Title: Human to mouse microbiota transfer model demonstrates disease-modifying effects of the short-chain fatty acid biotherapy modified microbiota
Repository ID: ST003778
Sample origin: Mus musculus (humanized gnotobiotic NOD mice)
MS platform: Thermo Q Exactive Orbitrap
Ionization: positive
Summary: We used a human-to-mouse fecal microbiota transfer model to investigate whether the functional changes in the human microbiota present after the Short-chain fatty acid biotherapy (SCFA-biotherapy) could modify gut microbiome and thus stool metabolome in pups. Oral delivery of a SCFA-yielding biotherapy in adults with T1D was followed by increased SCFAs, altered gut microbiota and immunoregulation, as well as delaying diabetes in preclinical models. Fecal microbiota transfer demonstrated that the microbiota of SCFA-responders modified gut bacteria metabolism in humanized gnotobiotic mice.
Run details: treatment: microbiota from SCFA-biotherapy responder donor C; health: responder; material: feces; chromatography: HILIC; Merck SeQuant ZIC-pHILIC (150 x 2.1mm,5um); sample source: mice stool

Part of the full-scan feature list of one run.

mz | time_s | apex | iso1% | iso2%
347.2596 | 206 | 1.2e6 | - | -
577.3680 | 206 | 1.1e6 | - | -
496.4008 | 206 | 1.1e6 | - | -
419.2432 | 206 | 9.7e5 | - | -
528.3313 | 207 | 2.0e6 | 52 | -
462.3617 | 207 | 1.8e6 | - | -
301.2168 | 207 | 1.8e6 | - | -
364.2859 | 207 | 1.7e6 | - | -
345.2435 | 207 | 1.6e6 | - | -
365.2692 | 207 | 1.3e6 | - | -
476.3755 | 207 | 1.2e6 | - | -
399.2530 | 207 | 9.9e5 | - | -
418.2969 | 207 | 9.5e5 | - | -
849.4748 | 207 | 1.8e6 | 63 | -
335.2587 | 207 | 1.4e6 | - | -
483.2718 | 207 | 1.3e6 | - | -
453.2620 | 207 | 1.3e6 | - | -
413.3425 | 207 | 1.1e6 | - | -
445.3333 | 207 | 1.1e6 | - | -
313.2563 | 207 | 1.1e6 | - | -
336.2545 | 207 | 1.0e6 | - | -
388.3066 | 208 | 4.8e6 | 39 | -
396.3115 | 208 | 4.7e6 | - | -
467.2769 | 208 | 4.0e6 | 27 | -
471.2730 | 208 | 3.3e6 | - | -
537.2860 | 208 | 2.6e6 | - | -
329.2493 | 208 | 2.4e6 | - | -
339.2896 | 208 | 2.4e6 | - | -
485.2880 | 208 | 2.0e6 | 39 | -
441.2631 | 208 | 2.0e6 | - | -
319.2271 | 208 | 1.4e6 | - | -
958.6473 | 208 | 1.4e6 | - | -
436.3076 | 208 | 1.3e6 | - | -
375.2526 | 208 | 1.1e6 | - | -
412.3661 | 208 | 1.1e6 | - | -
163.1485 | 208 | 9.6e5 | - | -
494.2943 | 208 | 9.6e5 | - | -
354.2727 | 209 | 5.1e6 | - | -
378.2667 | 209 | 2.8e6 | - | -
401.2681 | 209 | 1.9e6 | - | -
456.2811 | 209 | 1.7e6 | - | -
380.2817 | 209 | 1.5e6 | - | -
360.2932 | 209 | 1.1e6 | - | -
265.2536 | 210 | 2.8e6 | - | -
301.2747 | 210 | 2.6e6 | - | -
326.3063 | 210 | 2.1e6 | - | -
512.3037 | 210 | 1.5e6 | - | -
428.2159 | 210 | 1.2e6 | - | -
181.1592 | 210 | 1.0e6 | - | -
559.3865 | 210 | 9.6e5 | - | -
288.2538 | 211 | 2.1e6 | - | -
376.2591 | 211 | 1.6e6 | - | -
475.3428 | 211 | 1.4e6 | - | -
439.3223 | 211 | 1.4e6 | - | -
476.3408 | 211 | 1.3e6 | - | -
702.9405 | 211 | 1.2e6 | - | -
392.2820 | 211 | 9.4e5 | - | -
597.3292 | 212 | 5.1e6 | 35 | -
219.1749 | 212 | 1.6e6 | - | -
525.3096 | 212 | 1.2e6 | - | -
408.3133 | 212 | 9.9e5 | - | -
533.0064 | 212 | 9.4e5 | - | -
371.2792 | 213 | 2.5e6 | - | -
325.2379 | 213 | 1.6e6 | - | -
724.9533 | 213 | 1.3e6 | - | -
364.3427 | 213 | 1.2e6 | - | -
349.2379 | 213 | 1.2e6 | - | -
135.1171 | 213 | 1.0e6 | - | -
572.3978 | 213 | 9.8e5 | - | -
319.3041 | 214 | 3.0e6 | - | -
527.3193 | 214 | 1.4e6 | - | -
472.2768 | 214 | 1.3e6 | - | -
298.2742 | 214 | 1.2e6 | - | -
946.5302 | 214 | 1.2e6 | - | -
538.2897 | 214 | 1.2e6 | - | -
363.2532 | 214 | 1.1e6 | - | -
414.3220 | 214 | 1.1e6 | - | -
312.2540 | 215 | 4.6e6 | - | -
343.2275 | 215 | 1.7e6 | - | -
255.2324 | 215 | 1.3e6 | - | -
259.1911 | 215 | 1.2e6 | - | -
95.0858 | 215 | 1.1e6 | - | -
572.3613 | 215 | 9.3e5 | - | -
443.3524 | 216 | 2.1e6 | - | -
660.5055 | 216 | 1.6e6 | 56 | -
746.4649 | 216 | 1.3e6 | - | -
514.3640 | 216 | 1.1e6 | - | -
347.3161 | 216 | 1.0e6 | - | -
328.2504 | 217 | 3.0e6 | - | -
199.1699 | 217 | 2.0e6 | - | -
443.3175 | 217 | 1.3e6 | - | -
259.2060 | 217 | 1.2e6 | - | -
123.1171 | 217 | 1.2e6 | - | -
563.3219 | 217 | 1.1e6 | - | -
602.3085 | 217 | 9.8e5 | - | -
438.2633 | 217 | 9.4e5 | - | -
658.4133 | 217 | 1.6e6 | - | -
384.1844 | 217 | 1.5e6 | - | -
367.2485 | 217 | 1.4e6 | - | -
414.1959 | 217 | 1.3e6 | - | -
503.6554 | 217 | 1.2e6 | - | -
325.2172 | 217 | 1.0e6 | - | -
474.3606 | 217 | 1.0e6 | - | -
465.3919 | 217 | 9.9e5 | - | -
558.4005 | 217 | 9.7e5 | - | -
415.2121 | 218 | 3.4e6 | - | -
526.3160 | 218 | 3.1e6 | - | -
275.2009 | 218 | 2.6e6 | - | -
433.2418 | 218 | 2.6e6 | - | -
488.2758 | 218 | 1.9e6 | - | -
768.4769 | 218 | 1.3e6 | - | -
191.1073 | 218 | 1.3e6 | - | -
189.1281 | 218 | 1.3e6 | - | -
449.3641 | 218 | 1.2e6 | - | -
399.1953 | 218 | 1.2e6 | - | -
317.2112 | 218 | 1.1e6 | - | -
790.4912 | 218 | 1.0e6 | - | -
636.9005 | 218 | 1.0e6 | - | -
587.3466 | 218 | 9.3e5 | - | -
386.2912 | 219 | 2.6e6 | - | -
404.3024 | 219 | 1.7e6 | - | -
331.2666 | 219 | 1.6e6 | - | -
494.3862 | 219 | 1.4e6 | - | -
548.3516 | 219 | 1.3e6 | - | -
543.2824 | 219 | 1.1e6 | - | -
237.1854 | 219 | 1.1e6 | - | -
173.1178 | 219 | 1.0e6 | - | -
261.2217 | 220 | 3.5e6 | - | -
542.4068 | 220 | 1.4e6 | - | -
337.2378 | 221 | 2.5e6 | - | -
364.1583 | 221 | 2.5e6 | - | -
459.3478 | 221 | 2.1e6 | - | -
514.2914 | 221 | 1.8e6 | - | -
492.3705 | 221 | 1.5e6 | - | -
279.1595 | 221 | 1.4e6 | - | -
149.0237 | 221 | 1.4e6 | - | -
416.2544 | 221 | 1.3e6 | - | -
417.2984 | 221 | 1.1e6 | - | -
458.2296 | 222 | 1.6e6 | - | -
119.0859 | 222 | 1.1e6 | - | -
236.1135 | 223 | 4.1e6 | - | -
235.1698 | 223 | 3.6e6 | - | -
491.2961 | 223 | 2.9e6 | - | -
488.2401 | 223 | 2.5e6 | - | -
277.1807 | 223 | 2.5e6 | - | -
396.2754 | 223 | 2.0e6 | - | -
352.2562 | 223 | 2.0e6 | - | -
614.3858 | 223 | 1.5e6 | - | -
724.4517 | 223 | 1.3e6 | - | -
478.3562 | 223 | 1.1e6 | - | -
295.1916 | 224 | 2.7e6 | - | -
300.2899 | 224 | 2.3e6 | - | -
313.2017 | 224 | 2.0e6 | - | -
501.3082 | 224 | 1.9e6 | - | -
557.2970 | 224 | 1.3e6 | - | -
555.2834 | 224 | 1.1e6 | - | -
457.2971 | 224 | 1.0e6 | - | -
424.2449 | 224 | 9.7e5 | - | -
313.2380 | 225 | 4.6e6 | 22 | -
547.3509 | 225 | 2.8e6 | - | -
696.3114 | 225 | 1.5e6 | - | -
456.3182 | 225 | 1.4e6 | - | -
344.2429 | 225 | 1.3e6 | - | -
473.3281 | 225 | 1.2e6 | - | -
658.9147 | 225 | 1.2e6 | - | -
155.1071 | 225 | 1.1e6 | - | -
541.2673 | 225 | 9.5e5 | - | -
334.2961 | 226 | 3.4e6 | 22 | -
369.2635 | 226 | 2.5e6 | - | -
323.2585 | 226 | 2.5e6 | - | -
554.3416 | 226 | 2.1e6 | - | -
680.9270 | 226 | 1.4e6 | - | -
518.6652 | 226 | 1.4e6 | - | -
396.1480 | 226 | 1.3e6 | - | -
149.1329 | 226 | 1.2e6 | - | -
322.2746 | 226 | 1.2e6 | - | -
514.3714 | 226 | 1.1e6 | - | -
530.2866 | 226 | 9.9e5 | - | -
249.1855 | 226 | 9.5e5 | - | -
283.2280 | 226 | 9.4e5 | - | -
703.4084 | 226 | 2.6e6 | 29 | -
425.3428 | 226 | 1.9e6 | - | -
318.2467 | 226 | 1.8e6 | - | -
636.4002 | 226 | 1.7e6 | - | -
394.2607 | 226 | 1.6e6 | - | -
177.0553 | 226 | 1.3e6 | - | -
159.0656 | 226 | 1.2e6 | - | -
571.3527 | 226 | 1.2e6 | - | -
239.1644 | 226 | 1.1e6 | - | -
296.2589 | 226 | 9.9e5 | - | -
559.3129 | 226 | 9.9e5 | - | -
457.3324 | 227 | 1.9e6 | - | -
358.2708 | 227 | 1.4e6 | - | -
269.2118 | 227 | 1.4e6 | - | -
488.9799 | 227 | 1.2e6 | - | -
223.0970 | 227 | 1.2e6 | - | -
337.2135 | 227 | 1.2e6 | - | -
551.3093 | 227 | 1.2e6 | - | -
570.3586 | 228 | 2.9e6 | - | -
300.2627 | 228 | 2.5e6 | - | -
838.6736 | 228 | 1.3e6 | - | -
416.2168 | 229 | 1.5e6 | - | -
118.0653 | 229 | 1.0e6 | - | -
158.1544 | 230 | 3.3e6 | - | -
287.2223 | 230 | 2.4e6 | - | -
484.2690 | 230 | 2.3e6 | - | -
647.5096 | 230 | 2.2e6 | 54 | -
680.4238 | 230 | 1.4e6 | - | -
459.3127 | 230 | 1.2e6 | - | -
376.2873 | 230 | 1.1e6 | - | -
550.3432 | 231 | 2.9e6 | - | -
445.2906 | 231 | 1.7e6 | - | -
636.9006 | 231 | 1.3e6 | - | -
265.1807 | 231 | 1.0e6 | - | -
746.9657 | 231 | 1.0e6 | - | -
461.3279 | 231 | 9.4e5 | - | -
321.2429 | 232 | 2.1e6 | - | -
223.1698 | 232 | 1.1e6 | - | -
390.3219 | 232 | 1.0e6 | - | -
569.3408 | 233 | 4.2e6 | - | -
433.3320 | 233 | 1.7e6 | - | -
411.3270 | 233 | 1.2e6 | - | -
460.2434 | 233 | 1.0e6 | - | -
397.3476 | 233 | 9.6e5 | - | -
663.2914 | 233 | 9.4e5 | - | -
553.3402 | 234 | 4.9e6 | - | -
464.3143 | 234 | 4.5e6 | - | -
346.1685 | 234 | 3.7e6 | - | -
489.3119 | 234 | 3.5e6 | - | -
592.3730 | 234 | 1.4e6 | - | -
768.4768 | 234 | 1.2e6 | - | -
424.3668 | 234 | 1.1e6 | - | -
530.3710 | 234 | 9.4e5 | - | -
371.2427 | 235 | 1.3e6 | - | -
517.3327 | 235 | 1.3e6 | - | -
286.2747 | 235 | 1.0e6 | - | -
133.0863 | 235 | 9.8e5 | - | -
303.2310 | 236 | 2.1e6 | - | -
309.2795 | 236 | 1.1e6 | - | -
151.0969 | 236 | 2.8e6 | - | -
334.2414 | 236 | 1.8e6 | - | -
359.2794 | 236 | 1.7e6 | - | -
483.3294 | 236 | 1.4e6 | - | -
436.2449 | 236 | 1.2e6 | - | -
548.2979 | 236 | 9.4e5 | - | -
633.3530 | 237 | 1.8e6 | 43 | -
696.4376 | 237 | 1.3e6 | - | -
233.1541 | 238 | 3.1e6 | - | -
481.3496 | 238 | 2.5e6 | - | -
506.3590 | 238 | 2.3e6 | - | -
217.1076 | 238 | 1.7e6 | - | -
474.3027 | 238 | 1.5e6 | - | -
546.3565 | 238 | 1.4e6 | - | -
446.2296 | 238 | 1.4e6 | - | -
378.2375 | 238 | 1.2e6 | - | -
443.3828 | 238 | 1.0e6 | - | -
348.2569 | 238 | 1.0e6 | - | -
228.1963 | 239 | 3.7e6 | - | -
234.1492 | 239 | 2.9e6 | - | -
344.1529 | 239 | 2.7e6 | - | -
544.3410 | 239 | 2.5e6 | 50 | -
454.3472 | 239 | 2.5e6 | - | -
441.3379 | 239 | 2.4e6 | - | -
398.1827 | 239 | 2.3e6 | - | -
431.3156 | 239 | 2.1e6 | - | -
518.3259 | 239 | 2.1e6 | 54 | -
268.2277 | 239 | 1.8e6 | - | -
589.3027 | 239 | 1.8e6 | 42 | -
525.2717 | 239 | 1.6e6 | - | -
509.3824 | 239 | 1.2e6 | - | -
358.1321 | 239 | 1.2e6 | - | -
316.1554 | 239 | 1.1e6 | - | -
402.2858 | 239 | 1.1e6 | - | -
422.2295 | 239 | 9.6e5 | - | -
450.3580 | 239 | 9.5e5 | - | -
478.2932 | 240 | 3.6e6 | - | -
339.2533 | 240 | 2.9e6 | - | -
271.2274 | 240 | 2.7e6 | - | -
462.2610 | 240 | 2.0e6 | - | -
439.3005 | 240 | 1.5e6 | - | -
448.3432 | 240 | 1.3e6 | - | -
424.3417 | 240 | 1.3e6 | - | -
379.2478 | 240 | 1.2e6 | - | -
452.3206 | 240 | 9.7e5 | - | -
552.4019 | 240 | 9.6e5 | - | -
518.6652 | 240 | 9.3e5 | - | -
482.3246 | 241 | 4.3e6 | - | -
305.2494 | 241 | 2.1e6 | - | -
508.3744 | 241 | 2.0e6 | - | -
406.2341 | 241 | 1.6e6 | - | -
586.2961 | 241 | 1.5e6 | - | -
109.1014 | 241 | 1.4e6 | - | -
402.2028 | 241 | 1.2e6 | - | -
503.3379 | 241 | 1.2e6 | - | -
410.2548 | 241 | 9.8e5 | - | -
289.2379 | 242 | 2.9e6 | - | -
533.2956 | 242 | 1.7e6 | - | -
289.2936 | 242 | 1.5e6 | - | -
282.2796 | 242 | 1.5e6 | - | -
429.3048 | 242 | 1.0e6 | - | -
512.3641 | 242 | 9.3e5 | - | -
253.2167 | 243 | 2.2e6 | - | -
479.2967 | 243 | 1.4e6 | - | -
234.1345 | 243 | 1.0e6 | - | -
163.1333 | 244 | 2.7e6 | - | -
478.2558 | 244 | 2.6e6 | - | -
95.0858 | 244 | 9.6e5 | - | -
521.3432 | 245 | 5.3e6 | - | -
341.2690 | 245 | 2.3e6 | - | -
289.2131 | 245 | 1.8e6 | - | -
247.1545 | 245 | 1.3e6 | - | -
465.3188 | 245 | 1.3e6 | - | -
289.2536 | 245 | 1.2e6 | - | -
535.3123 | 245 | 1.2e6 | - | -
249.1490 | 245 | 1.1e6 | - | -
492.2702 | 245 | 1.0e6 | - | -
344.2583 | 245 | 1.9e6 | - | -
489.3580 | 245 | 1.4e6 | - | -
399.3276 | 245 | 1.3e6 | - | -
504.3701 | 245 | 1.2e6 | - | -
407.2803 | 245 | 1.2e6 | - | -
246.1703 | 245 | 1.1e6 | - | -
585.2921 | 246 | 3.5e6 | - | -
264.1812 | 246 | 2.2e6 | - | -
424.2819 | 246 | 2.0e6 | - | -
363.1953 | 246 | 1.9e6 | - | -
411.3266 | 246 | 9.9e5 | - | -
652.4122 | 247 | 1.4e6 | - | -
467.3037 | 247 | 1.3e6 | - | -
304.2852 | 247 | 1.2e6 | - | -
584.3260 | 248 | 1.3e6 | - | -
175.1486 | 248 | 9.5e5 | - | -
349.1795 | 249 | 2.4e6 | - | -
307.2638 | 249 | 1.9e6 | - | -
507.3673 | 249 | 1.5e6 | - | -
608.3860 | 249 | 1.3e6 | - | -
426.3582 | 249 | 1.2e6 | - | -
341.2115 | 249 | 1.0e6 | - | -
355.2485 | 250 | 1.7e6 | - | -
438.2627 | 250 | 9.7e5 | - | -
422.3102 | 251 | 4.6e6 | - | -
346.2590 | 251 | 4.3e6 | 27 | -
498.3470 | 251 | 3.4e6 | - | -
510.3541 | 251 | 2.9e6 | - | -
542.3255 | 251 | 2.2e6 | - | -
353.2327 | 251 | 1.5e6 | - | -
573.2944 | 251 | 1.3e6 | - | -
404.3020 | 251 | 1.1e6 | - | -
480.2772 | 252 | 1.6e6 | - | -
340.2586 | 252 | 1.3e6 | - | -
548.3472 | 252 | 1.1e6 | - | -
219.1166 | 252 | 9.7e5 | - | -
491.3379 | 252 | 9.4e5 | - | -
456.2984 | 253 | 1.6e6 | - | -
244.1910 | 253 | 1.5e6 | - | -
343.2844 | 253 | 1.3e6 | - | -
505.3519 | 253 | 1.1e6 | - | -
466.3295 | 254 | 2.8e6 | - | -
476.3077 | 254 | 1.6e6 | - | -
564.3598 | 254 | 1.5e6 | - | -
218.1628 | 254 | 1.1e6 | - | -
476.2748 | 254 | 9.5e5 | - | -
95.0859 | 254 | 9.4e5 | - | -
482.3609 | 254 | 4.0e6 | 33 | -
335.2221 | 254 | 1.8e6 | - | -
508.3384 | 254 | 1.3e6 | - | -
452.3204 | 254 | 1.1e6 | - | -
226.1806 | 254 | 1.1e6 | - | -
368.2438 | 254 | 1.0e6 | - | -
379.1878 | 254 | 9.4e5 | - | -
423.3625 | 255 | 2.9e6 | 36 | -
376.2238 | 255 | 2.4e6 | - | -
498.2875 | 255 | 2.4e6 | 41 | -
316.3215 | 255 | 2.0e6 | - | -
893.5629 | 255 | 1.1e6 | - | -
492.2700 | 255 | 1.0e6 | - | -
516.2993 | 256 | 2.9e6 | - | -
567.3185 | 256 | 1.4e6 | - | -
335.1632 | 257 | 3.0e6 | - | -
279.1719 | 257 | 2.6e6 | - | -
452.2772 | 257 | 2.0e6 | - | -
531.3123 | 257 | 1.8e6 | - | -
696.5397 | 257 | 1.1e6 | - | -
173.1177 | 257 | 1.1e6 | - | -
362.1629 | 257 | 1.0e6 | - | -
436.2442 | 257 | 1.0e6 | - | -
652.3643 | 258 | 2.3e6 | - | -
325.2742 | 258 | 2.1e6 | - | -
487.3429 | 258 | 1.4e6 | - | -
351.2167 | 258 | 1.2e6 | - | -
309.1601 | 258 | 1.2e6 | - | -
511.3620 | 258 | 1.1e6 | - | -
315.1937 | 259 | 1.1e6 | - | -
330.2392 | 260 | 1.2e6 | - | -
388.2527 | 260 | 1.0e6 | - | -
412.2704 | 261 | 2.4e6 | - | -
680.5190 | 261 | 2.1e6 | - | -
464.2409 | 261 | 1.3e6 | - | -
342.1736 | 261 | 1.1e6 | - | -
511.3030 | 261 | 1.1e6 | - | -
